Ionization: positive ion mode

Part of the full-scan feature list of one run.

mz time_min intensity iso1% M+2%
500.541 16.61 3.1e1 - -
561.516 16.62 5.2e1 - -
734.761 16.62 4.4e1 - -
355.274 16.62 3.3e1 - -
147.935 16.62 2.1e1 - -
537.527 16.62 5.9e1 - -
665.692 16.62 4.8e1 - -
567.555 16.63 6.7e1 - -
583.473 16.63 2.4e1 - -
522.496 16.64 8.1e1 - -
607.599 16.65 8.6e1 - -
686.648 16.66 6.6e1 - -
679.672 16.66 4.9e1 - -
469.936 16.66 4.9e1 - -
720.803 16.66 2.2e1 - -
591.553 16.68 8.3e1 - -
265.970 16.68 7.8e1 - -
406.329 16.68 6.0e1 - -
585.549 16.68 5.1e1 - -
129.993 16.68 4.3e1 - -
730.728 16.68 4.2e1 - -
599.560 16.68 3.9e1 - -
614.570 16.68 6.9e1 - -
684.641 16.68 4.9e1 - -
572.497 16.68 4.8e1 - -
441.355 16.68 2.8e1 - -
454.438 16.69 2.1e1 - -
136.028 16.69 1.9e1 - -
557.479 16.70 4.4e1 - -
149.933 16.70 2.1e1 - -
702.864 16.71 4.7e1 - -
679.683 16.71 4.1e1 - -
770.848 16.72 3.7e1 - -
657.597 16.72 3.1e1 - -
520.484 16.73 7.2e1 - -
611.617 16.73 5.9e1 - -
494.484 16.73 4.8e1 - -
577.534 16.73 8.1e1 - -
583.590 16.73 7.0e1 - -
112.021 16.73 2.5e1 - -
526.530 16.74 8.7e1 - -
558.503 16.74 4.8e1 - -
615.555 16.74 4.8e1 - -
486.517 16.74 2.8e1 - -
102.093 16.75 3.7e1 - -
541.508 16.76 2.7e1 - -
304.974 16.76 2.0e1 - -
642.578 16.77 7.8e1 - -
637.636 16.77 6.2e1 - -
730.716 16.77 3.7e1 - -
543.452 16.77 3.2e1 - -
674.653 16.78 9.0e1 - -
535.536 16.78 3.2e1 - -
589.560 16.79 5.8e1 - -
357.266 16.79 2.2e1 - -
627.570 16.79 4.6e1 - -
639.698 16.79 2.9e1 - -
567.569 16.80 8.4e1 - -
518.461 16.80 4.8e1 - -
543.128 16.81 8.3e1 - -
633.608 16.81 6.7e1 - -
496.483 16.82 7.3e1 - -
645.600 16.82 5.6e1 - -
399.311 16.82 4.7e1 - -
500.484 16.82 3.3e1 - -
486.498 16.82 2.7e1 - -
491.423 16.82 2.2e1 - -
673.859 16.82 1.9e1 - -
619.590 16.83 8.7e1 - -
129.992 16.83 4.4e1 - -
469.930 16.83 4.3e1 - -
722.735 16.83 3.9e1 - -
149.934 16.83 2.5e1 - -
560.520 16.84 9.1e1 - -
532.481 16.84 6.1e1 - -
661.641 16.84 6.0e1 - -
146.981 16.84 5.0e1 - -
559.499 16.84 4.1e1 - -
641.561 16.84 3.9e1 - -
429.326 16.84 2.2e1 - -
494.481 16.84 4.6e1 - -
670.614 16.85 6.1e1 - -
513.518 16.86 3.3e1 - -
605.583 16.87 8.7e1 - -
556.555 16.87 7.9e1 - -
593.417 16.87 1.5e1 - -
558.504 16.88 6.6e1 - -
533.476 16.88 5.1e1 - -
102.083 16.88 3.6e1 - -
1227.268 16.88 2.4e1 - -
659.620 16.89 5.8e1 - -
545.470 16.90 4.1e1 - -
581.566 16.90 9.0e1 - -
685.411 16.90 2.9e1 - -
628.562 16.91 6.1e1 - -
694.690 16.91 5.8e1 - -
464.413 16.91 2.8e1 - -
675.649 16.92 5.1e1 - -
657.578 16.92 3.8e1 - -
186.145 16.92 1.9e1 - -
